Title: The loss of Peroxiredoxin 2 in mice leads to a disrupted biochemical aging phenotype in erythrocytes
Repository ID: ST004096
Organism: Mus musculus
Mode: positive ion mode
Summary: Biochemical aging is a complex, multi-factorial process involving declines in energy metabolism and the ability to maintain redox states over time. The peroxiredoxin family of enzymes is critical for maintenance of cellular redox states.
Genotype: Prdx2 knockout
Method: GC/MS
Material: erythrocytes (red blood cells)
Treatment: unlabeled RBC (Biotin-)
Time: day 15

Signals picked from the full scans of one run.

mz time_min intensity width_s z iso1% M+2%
267.2 3.55 6.6e4 5 - - -
186.2 3.55 2.5e5 1 - - -
155.2 3.55 1.9e5 2 - - -
63.0 3.55 1.5e5 1 - - -
187.3 3.55 1.1e5 2 - - -
128.6 3.55 6.5e4 2 - - -
168.8 3.55 1.4e5 2 - - -
140.0 3.56 2.0e5 2 - - -
97.1 3.56 2.0e5 1 - - -
96.3 3.56 1.1e5 1 - - -
79.1 3.56 8.6e4 2 - - -
138.1 3.56 7.4e4 1 - - -
154.0 3.56 7.0e4 2 - - -
129.2 3.57 2.8e5 1 - - -
53.1 3.57 2.8e5 1 - - -
83.2 3.57 2.2e5 1 - - -
112.1 3.57 1.7e5 2 - - -
82.0 3.57 1.3e5 1 - - -
65.4 3.57 1.3e5 2 - - -
88.1 3.57 1.2e5 1 - - -
66.2 3.57 1.1e5 2 - - -
81.1 3.57 9.4e4 1 - - -
126.0 3.57 9.2e4 1 - - -
51.0 3.57 8.3e4 2 - - -
95.2 3.57 8.0e4 2 - - -
127.0 3.57 7.7e4 1 - - -
67.1 3.57 1.2e5 2 - - -
88.1 3.59 7.2e4 1 - - -
119.7 3.60 8.9e4 2 - - -
60.2 3.60 7.8e4 2 - - -
190.2 3.60 8.7e4 4 - - -
119.2 3.62 8.2e4 4 - - -
187.8 3.63 1.4e5 1 - - -
103.0 3.63 7.7e4 2 - - -
280.7 3.63 1.4e5 2 - - -
96.0 3.63 8.6e4 3 - - -
79.2 3.63 7.8e4 2 - - -
104.2 3.63 7.3e4 1 - - -
105.1 3.64 2.5e5 1 - - -
120.1 3.64 2.1e5 4 - - -
